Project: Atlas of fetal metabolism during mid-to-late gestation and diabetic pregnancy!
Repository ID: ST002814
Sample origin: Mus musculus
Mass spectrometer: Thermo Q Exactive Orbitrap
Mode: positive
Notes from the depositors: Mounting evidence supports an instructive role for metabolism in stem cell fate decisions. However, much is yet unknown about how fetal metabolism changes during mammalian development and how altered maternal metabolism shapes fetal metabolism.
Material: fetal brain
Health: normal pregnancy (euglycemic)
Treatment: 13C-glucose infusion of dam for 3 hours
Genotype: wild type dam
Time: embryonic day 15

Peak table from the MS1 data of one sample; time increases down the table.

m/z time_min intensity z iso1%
380.1895 9.99 3.4e4 - -
204.0262 9.99 2.4e4 - -
395.0848 9.99 2.2e4 - -
366.1488 10.04 9.9e4 1 12
214.0099 10.04 4.6e4 - -
231.0365 10.04 4.5e4 - -
554.1394 10.04 4.1e4 - -
193.1327 10.04 2.2e4 - -
116.0340 10.04 1.7e4 - -
156.0550 10.04 1.5e4 - -
104.0426 10.04 1.4e4 - -
204.0858 10.04 1.1e4 - -
220.1811 10.04 1.1e4 - -
212.0622 10.10 1.6e5 - -
238.0368 10.10 1.1e5 - -
291.0810 10.10 7.1e4 - -
74.0968 10.10 5.6e4 - -
399.1428 10.10 5.2e4 - -
212.0553 10.10 4.4e4 - -
917.2459 10.10 4.3e4 - -
184.1010 10.10 2.1e4 - -
410.1816 10.10 9.2e3 - -
253.1789 10.10 8.9e3 - -
669.0758 10.15 1.7e5 1 37
309.1640 10.15 1.6e5 1 17
919.2313 10.15 9.5e4 2 74
308.5869 10.15 9.3e4 - -
147.1122 10.15 5.4e4 - -
930.2205 10.15 5.3e4 2 100
313.1739 10.15 4.9e4 - -
484.1141 10.15 3.7e4 - -
968.2190 10.15 3.3e4 2 91
153.2873 10.15 3.0e4 - -
146.1647 10.15 2.8e4 - -
313.0625 10.15 2.5e4 - -
320.1075 10.15 2.4e4 - -
171.1373 10.15 2.3e4 - -
452.3197 10.15 1.9e4 - -
284.0515 10.15 1.8e4 - -
624.1410 10.15 1.7e4 - -
104.0725 10.15 1.6e4 - -
439.2090 10.15 1.6e4 - -
84.0441 10.15 1.6e4 - -
625.1373 10.15 1.4e4 - -
95.0605 10.15 1.4e4 - -
154.0856 10.15 1.0e4 - -
168.0649 10.15 9.7e3 - -
537.0964 10.20 1.4e5 2 35
250.0497 10.20 1.2e5 1 10
277.1016 10.20 9.6e4 - -
612.9910 10.20 6.1e4 3 94
651.1091 10.20 5.4e4 1 36
824.2429 10.20 5.0e4 1 36
125.0706 10.20 3.9e4 - -
176.0910 10.20 3.0e4 - -
70.5705 10.20 2.8e4 - -
203.1829 10.20 2.4e4 - -
754.1741 10.20 2.3e4 - -
372.0437 10.20 2.1e4 - -
979.7083 10.20 1.8e4 - -
141.0905 10.20 1.4e4 - -
216.1222 10.20 1.2e4 - -
217.1787 10.20 1.2e4 - -
188.1149 10.26 9.1e4 - -
590.0865 10.26 8.0e4 1 21
746.0945 10.26 7.2e4 1 43
382.1986 10.26 5.7e4 - -
556.1351 10.26 4.7e4 1 54
355.0171 10.26 4.4e4 - -
204.1466 10.26 3.4e4 - -
657.1196 10.26 3.2e4 - -
218.1491 10.26 2.0e4 - -
202.1065 10.26 1.2e4 - -
180.0859 10.26 1.1e4 - -
212.1252 10.31 1.2e5 - -
612.1245 10.31 1.1e5 - -
301.1509 10.31 7.3e4 - -
375.2218 10.31 5.6e4 - -
206.1513 10.31 3.7e4 - -
306.0918 10.31 1.9e4 - -
388.1077 10.31 1.8e4 - -
208.1901 10.31 1.3e4 - -
104.0953 10.36 1.6e5 1 6
104.1175 10.36 1.3e5 - -
212.1755 10.36 1.1e5 - -
733.1050 10.36 9.4e4 1 31
104.1031 10.36 9.3e4 - -
273.1465 10.36 9.1e4 - -
245.0757 10.36 6.9e4 - -
104.1116 10.36 4.1e4 - -
104.0918 10.36 3.6e4 - -
342.2003 10.36 3.0e4 - -
148.0962 10.36 2.0e4 - -
203.1396 10.36 1.9e4 - -
302.0522 10.36 1.9e4 - -
300.1904 10.36 1.8e4 - -
285.0679 10.36 1.8e4 - -
749.0759 10.36 1.7e4 - -
203.2261 10.36 1.5e4 - -
270.0568 10.36 1.4e4 - -
84.0810 10.36 9.4e3 - -
248.0752 10.42 1.3e5 1 10
249.0706 10.42 7.2e4 - -
260.0000 10.42 1.5e4 - -
271.0523 10.42 1.0e4 - -
113.0708 10.42 7.9e3 - -
317.1525 10.42 7.4e3 - -
104.1198 10.47 1.0e5 - -
104.1035 10.47 9.4e4 - -
142.9380 10.47 9.0e4 - -
137.9826 10.47 4.9e4 - -
397.1003 10.47 3.0e4 - -
176.9607 10.47 2.5e4 - -
262.8867 10.47 2.4e4 - -
104.1010 10.47 2.2e4 - -
104.0987 10.47 1.8e4 - -
244.0224 10.47 1.6e4 - -
183.9644 10.47 1.5e4 - -
158.9118 10.47 1.4e4 - -
198.9425 10.47 1.4e4 - -
340.0259 10.47 1.0e4 - -
206.1016 10.47 9.6e3 - -
284.2934 10.47 6.5e3 - -
104.0957 10.53 1.9e5 1 5
104.1189 10.53 1.2e5 - -
104.1348 10.53 7.1e4 - -
104.0925 10.53 2.9e4 - -
104.1148 10.53 2.5e4 - -
164.9198 10.53 1.9e4 - -
338.0287 10.53 1.7e4 - -
529.9834 10.53 1.3e4 - -
116.1068 10.53 9.6e3 - -
104.0783 10.59 8.7e4 - -
117.1020 10.59 4.1e4 - -
626.9013 10.59 1.7e4 - -
290.0709 10.59 1.2e4 - -
566.9217 10.59 8.8e3 - -
547.9691 10.65 1.6e5 1 27
506.9556 10.65 1.4e5 1 12
523.9692 10.65 1.0e5 1 23
506.9413 10.65 5.4e4 1 38
466.0111 10.65 4.6e4 - -
265.1105 10.65 4.1e4 - -
564.9956 10.65 3.7e4 1 34
524.9532 10.65 3.2e4 - -
505.0097 10.65 3.2e4 1 54
563.9466 10.65 3.0e4 - -
528.9393 10.65 2.6e4 - -
569.9509 10.65 2.0e4 - -
604.9175 10.65 1.7e4 - -
541.9798 10.65 1.7e4 - -
561.9666 10.65 1.3e4 - -
990.9118 10.65 1.3e4 - -
522.9297 10.65 1.1e4 - -
264.0525 10.65 1.0e4 - -
152.0555 10.65 9.3e3 - -
97.0278 10.65 8.9e3 - -
122.0598 10.65 7.3e3 - -
288.2518 10.65 6.4e3 - -
212.0677 10.70 2.0e5 - -
193.0335 10.70 4.5e4 - -
214.0735 10.70 3.5e4 - -
205.1288 10.70 3.2e4 - -
194.0369 10.70 1.6e4 - -
698.9677 10.70 1.5e4 - -
299.0528 10.70 1.0e4 - -
700.9733 10.70 9.1e3 - -
211.0635 10.76 1.8e5 - -
218.0252 10.76 1.2e5 - -
230.9892 10.76 1.1e5 - -
213.0700 10.76 7.8e4 - -
297.0553 10.76 7.3e4 - -
264.0701 10.76 6.9e4 - -
212.1774 10.76 6.0e4 - -
250.0368 10.76 4.6e4 1 22
212.0094 10.76 4.5e4 - -
368.0392 10.76 4.5e4 1 30
232.9960 10.76 4.3e4 - -
219.0288 10.76 4.3e4 1 25
231.9923 10.76 4.2e4 - -
606.0816 10.76 3.8e4 1 50
298.0586 10.76 3.5e4 - -
296.0962 10.76 3.4e4 - -
299.0618 10.76 3.3e4 - -
256.0290 10.76 3.2e4 - -
224.0754 10.76 2.8e4 - -
147.0282 10.76 2.2e4 - -
298.1028 10.76 1.9e4 - -
233.9989 10.76 1.8e4 - -
278.0106 10.76 1.8e4 - -
409.0478 10.76 1.7e4 - -
300.0649 10.76 1.6e4 - -
407.0409 10.76 1.6e4 - -
609.0910 10.76 1.6e4 - -
297.0996 10.76 1.5e4 - -
258.0355 10.76 1.5e4 - -
274.0392 10.76 1.5e4 - -
104.0800 10.76 1.4e4 - -
257.0323 10.76 1.4e4 - -
608.0881 10.76 1.4e4 - -
